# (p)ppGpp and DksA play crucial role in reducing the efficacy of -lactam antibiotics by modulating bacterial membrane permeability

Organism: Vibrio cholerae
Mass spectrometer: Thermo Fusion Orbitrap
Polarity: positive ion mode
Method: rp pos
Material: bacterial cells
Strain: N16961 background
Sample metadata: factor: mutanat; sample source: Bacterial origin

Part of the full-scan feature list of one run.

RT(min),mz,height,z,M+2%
6.39,459.276,5.2e3,-,-
6.39,155.070,5.0e3,-,-
6.39,356.069,4.8e3,-,-
6.42,508.275,8.9e3,-,-
6.42,359.229,7.4e3,-,-
6.42,115.039,5.3e3,-,-
6.42,348.160,4.7e3,-,-
6.42,104.071,4.5e3,-,-
6.42,165.127,4.5e3,-,-
6.42,293.288,3.5e3,-,-
6.45,439.562,3.5e4,2,-
6.45,450.217,3.0e4,-,-
6.45,429.042,1.3e4,-,-
6.45,299.079,5.8e3,-,-
6.45,139.050,4.8e3,-,-
6.45,181.002,4.4e3,-,-
6.45,195.100,4.2e3,-,-
6.45,137.059,3.9e3,-,-
6.48,365.229,3.2e4,2,-
6.48,165.091,1.4e4,-,-
6.48,372.106,1.2e4,-,-
6.48,544.295,8.2e3,-,-
6.48,523.773,7.4e3,-,-
6.48,209.115,4.6e3,-,-
6.51,674.372,3.0e4,-,-
6.51,388.836,1.3e4,3,-
6.51,278.186,1.3e4,-,-
6.51,255.172,9.6e3,-,-
6.51,173.080,5.3e3,-,-
6.51,281.248,4.6e3,-,-
6.51,299.062,4.5e3,-,-
6.51,128.107,4.4e3,-,-
6.51,224.067,4.1e3,-,-
6.51,203.164,3.9e3,-,-
6.51,227.164,3.2e3,-,-
6.54,277.158,1.2e4,-,-
6.54,647.739,1.1e4,-,-
6.54,169.086,1.1e4,-,-
6.54,116.107,6.3e3,-,-
6.54,173.079,4.4e3,-,-
6.54,243.232,4.1e3,-,-
6.57,349.183,3.8e4,-,-
6.57,344.228,3.7e4,-,-
6.57,327.201,2.6e4,-,-
6.57,514.221,2.3e4,2,-
6.57,595.825,6.8e3,-,-
6.57,441.788,4.4e3,-,-
6.57,357.067,3.6e3,-,-
6.60,88.076,3.3e4,-,-
6.60,343.149,2.3e4,3,-
6.60,360.213,2.0e4,-,-
6.60,521.780,1.7e4,2,-
6.60,527.325,1.2e4,-,-
6.60,378.169,1.1e4,-,-
6.60,421.322,6.6e3,-,-
6.60,129.055,4.7e3,-,-
6.60,103.006,3.3e3,-,-
6.63,334.176,3.4e4,-,-
6.63,448.911,2.0e4,-,-
6.63,183.102,1.1e4,-,-
6.63,516.296,8.9e3,-,-
6.63,544.783,7.5e3,-,-
6.63,118.050,5.4e3,-,-
6.63,265.253,5.4e3,-,-
6.63,216.129,3.5e3,-,-
6.66,490.756,2.1e4,-,-
6.66,677.841,1.2e4,2,-
6.66,320.163,9.1e3,-,-
6.66,82.945,4.8e3,-,-
6.66,195.123,4.8e3,-,-
6.69,332.218,4.1e4,-,-
6.69,165.091,1.4e4,-,-
6.69,387.260,1.1e4,-,-
6.69,112.120,7.5e3,-,-
6.69,306.243,5.2e3,-,-
6.69,313.199,4.1e3,-,-
6.69,76.039,4.0e3,-,-
6.69,81.053,3.4e3,-,-
6.72,510.270,8.9e3,3,-
6.72,676.595,6.9e3,3,-
6.72,336.192,6.1e3,-,-
6.75,448.576,3.3e4,1,-
6.75,162.991,3.0e4,-,-
6.75,288.192,1.3e4,-,-
6.75,195.088,1.3e4,-,-
6.75,392.185,1.2e4,-,-
6.75,143.070,1.0e4,-,-
6.75,364.187,9.8e3,-,-
6.75,416.895,9.0e3,-,-
6.75,453.920,7.6e3,-,-
6.75,165.052,6.9e3,-,-
6.75,181.071,6.4e3,-,-
6.75,223.169,6.4e3,-,-
6.75,239.089,5.1e3,-,-
6.78,615.310,3.7e4,3,-
6.78,621.842,2.0e4,2,-
6.78,195.138,5.5e3,-,-
6.78,110.105,3.4e3,-,-
6.81,591.591,2.1e4,3,-
6.81,443.909,1.6e4,3,-
6.81,394.234,1.5e4,-,-
6.81,348.214,1.3e4,-,-
6.81,377.224,1.0e4,3,-
6.81,449.245,9.6e3,-,-
6.81,353.710,7.0e3,-,-
6.81,263.139,5.7e3,-,-
6.81,226.159,5.6e3,-,-
6.81,253.253,4.3e3,-,-
6.81,187.071,3.8e3,-,-
6.81,299.198,3.5e3,-,-
6.84,450.556,4.1e4,3,-
6.84,463.255,2.7e4,-,-
6.84,219.113,2.4e4,-,-
6.84,171.099,1.6e4,-,-
6.84,413.743,1.6e4,-,-
6.84,675.330,1.2e4,-,-
6.84,181.041,7.2e3,-,-
6.84,249.185,4.3e3,-,-
6.84,165.139,3.9e3,-,-
6.84,168.008,3.8e3,-,-
6.84,137.030,3.5e3,-,-
6.87,141.014,1.3e4,-,-
6.87,302.208,1.0e4,-,-
6.87,707.863,1.0e4,-,-
6.87,225.182,9.5e3,-,-
6.87,509.270,9.1e3,-,-
6.87,72.045,9.0e3,-,-
6.87,93.070,4.8e3,-,-
6.87,131.070,4.5e3,-,-
6.87,161.096,4.5e3,-,-
6.87,225.061,4.1e3,-,-
6.87,181.002,3.7e3,-,-
6.87,235.191,3.3e3,-,-
6.90,427.378,1.1e4,1,-
6.90,125.060,1.1e4,-,-
6.90,478.146,9.9e3,-,-
6.90,187.097,5.7e3,-,-
6.90,243.232,4.3e3,-,-
6.90,165.127,4.3e3,-,-
6.90,216.129,4.2e3,-,-
6.93,328.223,4.0e4,-,-
6.93,505.229,3.1e4,-,-
6.93,81.017,5.0e3,-,-
6.93,281.248,4.6e3,-,-
6.93,211.206,4.4e3,-,-
6.93,115.039,4.2e3,-,-
6.93,217.867,3.8e3,-,-
6.93,289.238,3.5e3,-,-
6.93,201.112,3.4e3,-,-
6.95,346.197,3.3e4,-,-
6.95,195.063,5.0e3,-,-
6.95,728.228,3.7e3,-,-
6.98,488.272,1.0e4,-,-
6.98,135.044,1.0e4,-,-
6.98,345.213,8.5e3,-,-
6.98,213.149,6.0e3,-,-
6.98,332.280,4.7e3,-,-
6.98,155.070,4.6e3,-,-
6.98,271.905,4.4e3,-,-
6.98,163.112,4.1e3,-,-
6.98,279.273,4.0e3,-,-
6.98,203.164,3.8e3,-,-
6.98,171.063,3.7e3,-,-
6.98,222.113,3.5e3,-,-
7.01,742.308,2.6e4,-,-
7.01,738.698,1.4e4,3,-
7.01,141.091,1.1e4,-,-
7.01,133.101,1.1e4,-,-
7.01,438.911,9.2e3,-,-
7.01,733.298,4.9e3,-,-
7.01,143.997,3.3e3,-,-
7.04,518.282,3.3e4,-,-
7.04,531.213,1.6e4,-,-
7.04,394.197,1.5e4,-,-
7.04,401.276,1.5e4,-,-
7.04,443.287,8.8e3,-,-
7.04,438.577,7.0e3,-,-
7.04,259.227,6.1e3,-,-
7.04,469.099,5.5e3,-,-
7.04,115.087,4.5e3,-,-
7.04,229.180,4.4e3,-,-
7.04,345.195,3.8e3,-,-
7.07,517.780,2.6e4,-,-
7.07,809.907,2.3e4,2,-
7.07,165.091,1.2e4,-,-
7.07,819.748,7.9e3,-,-
7.07,167.068,5.1e3,-,-
7.07,584.315,4.6e3,3,-
7.10,563.273,4.1e4,3,-
7.10,209.115,2.3e4,-,-
7.10,289.162,2.1e4,-,-
7.10,171.102,8.3e3,-,-
7.10,322.176,7.2e3,-,-
7.10,199.094,5.2e3,-,-
7.10,335.881,4.9e3,-,-
7.10,119.086,4.5e3,-,-
7.13,481.590,2.9e4,-,-
7.13,543.314,1.7e4,-,-
7.13,169.122,1.4e4,-,-
7.13,444.002,8.8e3,-,-
